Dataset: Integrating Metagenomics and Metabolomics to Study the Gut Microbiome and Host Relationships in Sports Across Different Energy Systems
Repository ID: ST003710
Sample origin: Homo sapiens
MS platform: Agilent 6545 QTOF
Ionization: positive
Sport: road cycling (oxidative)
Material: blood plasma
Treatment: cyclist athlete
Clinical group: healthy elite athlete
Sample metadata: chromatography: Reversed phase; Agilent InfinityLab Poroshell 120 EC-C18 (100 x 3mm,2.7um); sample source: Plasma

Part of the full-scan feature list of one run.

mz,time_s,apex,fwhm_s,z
847.542,968,1.7e3,10,-
763.677,968,1.6e3,7,-
859.538,968,1.5e3,8,-
97.102,968,1.3e3,6,-
795.070,969,1.5e3,12,-
838.499,969,1.3e3,11,-
612.469,970,6.0e3,5,-
823.511,970,3.4e3,9,-
748.582,970,2.4e3,8,-
813.737,970,2.3e3,8,-
717.558,970,2.2e3,18,-
543.430,970,1.6e3,9,-
849.653,970,1.3e3,16,-
769.671,970,1.3e3,11,-
751.550,971,3.0e3,37,-
667.644,971,1.8e3,14,-
888.520,971,1.5e3,14,-
87.936,971,1.3e3,15,-
773.625,972,6.1e3,74,-
645.466,972,5.9e3,6,2
898.610,972,2.1e3,17,-
568.443,974,7.2e3,5,-
563.429,974,5.3e3,5,1
800.613,974,3.1e3,79,-
744.665,974,1.9e3,10,-
340.395,974,1.6e3,10,-
285.336,974,1.5e3,10,-
590.454,975,2.6e3,14,-
740.522,975,2.2e3,43,-
887.521,975,1.6e3,8,-
837.671,975,1.6e3,12,-
349.295,975,1.5e3,16,-
441.321,976,3.4e3,5,-
391.343,976,2.7e3,20,-
734.622,976,2.1e3,20,-
195.122,976,2.0e3,12,-
802.591,976,1.4e3,10,-
689.525,976,1.1e3,6,-
495.405,977,3.2e3,6,-
523.436,977,3.1e3,6,-
519.406,977,2.9e3,8,-
520.419,977,2.3e3,4,-
803.537,977,1.7e3,13,-
520.435,977,1.7e3,14,-
304.334,977,1.6e3,42,-
866.525,977,1.4e3,8,-
733.646,977,1.4e3,6,-
524.418,978,5.1e3,5,1
309.280,978,3.8e3,18,-
89.060,978,3.1e3,101,-
677.560,978,2.5e3,27,-
298.381,978,2.0e3,96,-
658.523,978,2.0e3,26,-
758.220,978,1.6e3,14,-
738.547,978,1.6e3,12,-
768.488,978,1.4e3,9,-
863.504,978,1.3e3,12,-
419.354,978,1.3e3,5,-
642.631,979,6.5e3,6,1
779.571,979,1.5e3,8,-
745.559,980,6.6e3,43,-
281.051,980,2.2e3,15,-
552.197,980,2.0e3,4,-
878.484,980,1.8e3,28,-
933.513,980,1.6e3,21,-
754.585,981,2.0e3,9,-
842.495,981,1.6e3,12,-
721.597,981,1.3e3,7,-
480.391,982,7.8e3,4,-
757.609,982,3.3e3,9,-
883.310,982,1.3e3,7,-
1096.794,983,3.9e3,5,-
742.623,983,3.3e3,12,-
825.653,983,1.9e3,32,-
721.556,983,1.6e3,11,-
743.539,983,1.4e3,8,-
584.437,983,1.2e3,10,-
750.544,984,5.0e3,126,-
548.901,984,3.2e3,4,-
557.455,984,2.9e3,7,-
778.573,984,2.7e3,28,-
814.537,984,2.2e3,9,-
503.409,984,1.8e3,15,-
848.636,984,1.5e3,5,-
281.247,984,1.5e3,4,-
921.472,984,1.5e3,9,-
584.475,984,1.4e3,8,-
851.253,985,3.2e3,12,-
410.347,985,1.4e3,7,-
876.660,985,1.4e3,10,-
898.613,985,1.3e3,5,-
526.887,986,4.8e3,4,2
1052.769,986,4.2e3,5,-
502.375,986,4.1e3,110,-
836.673,986,3.1e3,12,-
372.295,986,3.0e3,7,-
748.613,986,2.1e3,60,-
884.312,986,1.5e3,11,-
793.671,986,1.3e3,9,-
628.498,986,1.2e3,13,-
436.364,987,7.3e3,4,-
852.250,987,3.2e3,10,1
914.678,987,1.8e3,7,-
122.054,987,1.7e3,11,-
814.730,987,1.5e3,7,-
177.112,988,2.1e3,22,-
749.555,988,1.4e3,9,-
1008.742,989,4.8e3,5,-
523.437,989,3.9e3,7,1
850.253,989,3.6e3,12,-
504.875,989,3.6e3,5,-
62.929,989,2.1e3,109,-
837.674,989,1.6e3,5,-
127.149,989,1.6e3,21,-
731.686,989,1.5e3,7,-
858.552,989,1.3e3,6,-
319.300,990,4.2e3,4,-
669.496,990,2.4e3,9,-
575.468,990,2.4e3,23,-
352.340,990,1.8e3,15,-
850.656,990,1.5e3,13,-
339.380,990,1.5e3,11,-
522.426,990,1.4e3,7,-
441.299,991,4.1e3,7,-
149.036,991,2.8e3,16,-
615.457,991,2.4e3,6,-
561.488,991,2.4e3,11,-
519.405,991,2.2e3,13,-
791.627,991,2.2e3,100,-
855.581,991,2.1e3,62,-
848.615,991,1.9e3,13,-
97.101,991,1.9e3,5,-
802.590,991,1.9e3,13,-
616.464,991,1.6e3,19,-
1015.265,991,1.6e3,9,-
441.321,991,1.5e3,8,-
747.515,991,1.3e3,4,-
435.368,991,1.3e3,10,-
797.588,992,6.7e3,7,-
491.374,992,4.1e3,7,2
964.716,992,4.0e3,5,1
452.395,992,3.0e3,17,-
835.662,992,2.9e3,34,-
482.862,992,2.8e3,6,-
870.651,992,2.4e3,20,-
753.570,992,2.2e3,9,-
844.621,992,2.0e3,7,-
842.614,992,1.8e3,7,-
587.512,992,1.8e3,4,-
256.300,992,1.8e3,12,-
690.564,992,1.7e3,22,-
768.493,992,1.6e3,9,-
767.537,993,3.8e3,68,-
666.639,993,3.7e3,9,-
829.613,993,2.8e3,37,1
682.511,993,2.2e3,11,-
285.335,993,1.6e3,15,-
866.501,993,1.6e3,12,-
790.686,993,1.3e3,8,-
547.521,994,5.6e3,7,1
839.635,994,4.5e3,158,-
728.577,994,3.5e3,53,-
256.265,994,3.3e3,9,-
719.580,994,2.3e3,42,-
732.665,994,1.5e3,8,-
920.689,995,5.4e3,6,1
563.429,995,4.4e3,4,-
718.533,995,3.7e3,235,1
469.361,995,3.4e3,6,-
399.251,995,2.2e3,32,-
281.248,995,2.1e3,14,-
212.238,995,2.1e3,44,-
340.395,995,1.7e3,7,-
775.639,995,1.7e3,10,-
210.186,996,5.6e3,6,-
692.619,996,3.4e3,10,-
703.491,996,3.4e3,4,-
804.595,996,2.9e3,12,-
59.050,996,2.6e3,14,-
287.201,996,2.5e3,4,-
590.452,996,2.4e3,13,-
505.426,996,2.2e3,8,-
393.323,996,2.0e3,18,-
554.394,996,1.7e3,6,-
721.592,996,1.3e3,8,-
876.664,997,6.9e3,6,1
304.228,997,5.2e3,4,-
445.120,997,3.3e3,8,-
533.411,997,2.1e3,12,-
898.609,997,1.9e3,15,-
898.317,997,1.7e3,22,-
716.518,997,1.7e3,13,-
623.454,997,1.2e3,5,-
223.064,998,5.3e3,8,-
357.069,998,2.3e3,6,-
823.610,998,2.1e3,6,-
569.365,998,1.5e3,6,-
553.391,999,4.6e3,11,-
795.069,999,2.0e3,14,-
693.624,999,1.8e3,6,-
587.455,999,1.8e3,14,-
326.399,999,1.6e3,17,-
817.630,999,1.5e3,10,-
747.575,1000,7.7e3,91,-
425.306,1000,7.2e3,4,1
425.364,1000,4.8e3,16,-
636.595,1000,3.0e3,8,-
426.366,1000,2.3e3,7,-
283.264,1000,2.2e3,31,-
826.626,1001,4.2e3,19,1
565.567,1001,2.8e3,37,-
503.379,1001,1.5e3,22,-
420.319,1002,3.1e3,26,-
753.584,1002,2.4e3,20,-
826.563,1002,2.4e3,30,-
127.149,1002,2.2e3,10,-
129.018,1002,2.2e3,13,-
767.701,1002,1.7e3,16,-
794.721,1002,1.5e3,16,-
778.692,1003,1.4e3,8,-
600.467,1003,1.4e3,8,-
630.479,1004,3.9e3,144,-
454.374,1004,3.5e3,136,-
150.027,1004,2.8e3,36,-
122.054,1004,2.4e3,22,-
434.326,1004,2.3e3,4,-
769.677,1004,1.9e3,18,-
281.212,1004,1.9e3,9,-
924.271,1005,2.9e3,17,1
312.327,1005,2.4e3,4,-
637.451,1005,2.2e3,5,-
898.468,1005,2.0e3,6,-
749.538,1005,1.9e3,16,-
923.472,1005,1.5e3,6,-
69.070,1005,1.4e3,6,-
654.604,1006,5.6e3,11,1
679.482,1006,3.7e3,113,-
121.101,1006,2.1e3,13,-
750.613,1006,1.7e3,9,-
496.422,1007,4.9e3,12,1
578.488,1007,2.3e3,8,-
566.570,1007,1.4e3,10,-
700.596,1008,2.5e3,6,-
501.377,1008,2.2e3,7,-
850.613,1008,2.0e3,30,-
738.547,1008,1.6e3,24,-
567.420,1009,5.6e3,4,-
327.254,1009,4.0e3,4,-
993.756,1009,3.7e3,59,-
547.403,1009,3.3e3,58,-
898.316,1009,2.6e3,58,3
584.427,1009,2.3e3,6,-
585.431,1009,2.2e3,7,-
754.582,1009,1.9e3,6,-
135.117,1009,1.8e3,8,-
1000.288,1010,1.9e3,23,-
410.348,1010,1.7e3,9,-
557.454,1010,1.3e3,5,-
764.594,1011,4.2e3,34,-
488.396,1011,4.0e3,7,-
858.650,1011,2.9e3,6,-
687.202,1011,2.3e3,35,1
503.409,1011,2.2e3,15,-
776.608,1011,2.0e3,65,-
505.426,1011,1.7e3,5,-
587.455,1011,1.6e3,4,-
826.488,1011,1.5e3,13,-
776.579,1012,3.6e3,86,-
824.650,1012,3.4e3,155,-
228.269,1012,3.4e3,130,-
121.072,1012,2.0e3,120,-
825.619,1012,1.6e3,20,-
1059.283,1012,1.6e3,5,-
674.505,1013,3.5e3,73,-
619.490,1013,2.0e3,4,-
904.477,1013,1.9e3,28,-
734.621,1013,1.9e3,14,-
372.102,1013,1.7e3,6,-
862.512,1013,1.6e3,6,-
635.457,1014,4.0e3,116,-
445.120,1014,2.3e3,12,-
851.502,1014,2.0e3,10,-
687.444,1014,1.8e3,7,-
647.343,1014,1.6e3,11,-
859.500,1015,6.3e3,69,-
738.573,1015,4.3e3,19,-
671.469,1015,3.5e3,12,-
591.460,1015,3.4e3,13,-
898.460,1015,2.6e3,65,-
828.619,1015,2.3e3,10,-
999.289,1015,2.2e3,26,-
283.264,1015,2.2e3,10,-
848.651,1015,2.2e3,30,-
519.403,1015,2.1e3,5,-
896.452,1016,5.7e3,71,-
540.448,1016,5.6e3,11,1
701.411,1016,4.3e3,24,-
766.691,1016,2.6e3,32,-
545.403,1016,2.4e3,6,-
817.214,1016,2.0e3,15,-
721.507,1016,2.0e3,21,-
571.427,1016,1.9e3,9,-
339.366,1016,1.7e3,9,-
866.534,1016,1.4e3,9,-
607.392,1017,6.1e3,21,1
840.486,1017,5.7e3,73,-
757.591,1017,3.9e3,14,-
434.362,1017,2.9e3,6,-
135.117,1017,2.1e3,9,-
924.480,1017,2.0e3,39,-
792.670,1017,1.9e3,21,-
754.568,1017,1.9e3,18,-
384.347,1017,1.6e3,15,-
119.086,1017,1.4e3,5,-
798.614,1018,5.6e3,8,-
573.449,1018,1.6e3,17,-
584.475,1019,6.2e3,7,1
463.400,1019,5.6e3,5,-
547.436,1019,5.6e3,5,-
485.384,1019,3.7e3,4,-
616.463,1019,2.7e3,50,-
233.154,1019,2.5e3,11,-
312.327,1019,2.3e3,6,-
1046.793,1019,2.1e3,17,-
702.413,1019,1.8e3,15,-
974.483,1019,1.7e3,22,-
688.502,1020,4.6e3,4,-
586.453,1020,4.6e3,113,-
693.455,1020,4.2e3,5,-
542.427,1020,4.1e3,144,-
593.478,1020,4.0e3,14,-
569.423,1020,3.9e3,8,-
836.667,1020,3.5e3,6,-
883.975,1020,2.6e3,39,-
888.486,1020,2.1e3,22,-
584.425,1020,2.0e3,4,-
825.655,1020,1.8e3,31,-
456.348,1021,7.6e3,4,1
98.984,1021,6.4e3,10,-
299.351,1021,6.3e3,73,-
333.335,1021,3.8e3,87,-
897.455,1021,3.3e3,72,-
521.486,1021,2.8e3,11,-
435.363,1021,2.1e3,11,-
933.511,1021,2.0e3,28,-
739.576,1021,1.9e3,15,-
549.411,1022,7.7e3,6,-
107.049,1022,3.7e3,18,-
541.367,1022,3.6e3,16,-
696.615,1022,3.0e3,6,-
694.497,1022,2.8e3,16,-
902.462,1022,2.6e3,41,-
854.292,1022,2.5e3,21,-
304.318,1022,2.3e3,10,-
525.393,1022,2.2e3,12,-
548.470,1022,2.1e3,6,-
801.681,1022,2.0e3,61,-
801.618,1022,1.7e3,29,-
177.055,1023,7.1e3,15,-
431.353,1023,6.3e3,9,1
666.465,1023,5.3e3,31,-
628.501,1023,4.9e3,10,-
862.627,1023,3.8e3,9,1
163.112,1023,3.6e3,15,-
155.070,1023,3.2e3,64,-
694.548,1023,3.2e3,21,-
102.091,1023,2.2e3,51,-
704.520,1023,1.9e3,9,-
842.491,1023,1.8e3,31,-
682.489,1024,4.9e3,23,-
559.473,1024,3.9e3,28,-
633.451,1024,3.2e3,9,-
149.059,1024,2.9e3,32,-
416.389,1024,2.5e3,6,-
998.290,1024,1.9e3,20,-
717.591,1024,1.7e3,9,-
631.164,1026,7.0e3,4,-
1068.701,1026,7.0e3,4,-
605.236,1026,4.8e3,5,-
623.228,1026,3.7e3,4,-
271.320,1026,3.6e3,112,-
672.525,1026,3.3e3,10,-
645.255,1026,2.8e3,4,-
850.610,1026,2.4e3,27,-
369.429,1026,2.2e3,46,-
107.086,1026,2.1e3,14,-
80.940,1026,2.0e3,8,-
617.519,1026,1.8e3,10,-
1070.718,1027,7.4e3,5,1
606.243,1027,4.6e3,5,-
242.104,1027,4.1e3,4,-
227.118,1027,3.7e3,4,-
642.154,1027,2.4e3,5,-
512.415,1027,1.7e3,13,-
577.127,1028,5.2e3,41,-
578.127,1028,3.4e3,44,-
637.160,1028,3.0e3,4,-
225.101,1028,2.3e3,4,-
883.306,1028,2.1e3,5,-
746.654,1028,2.0e3,6,-
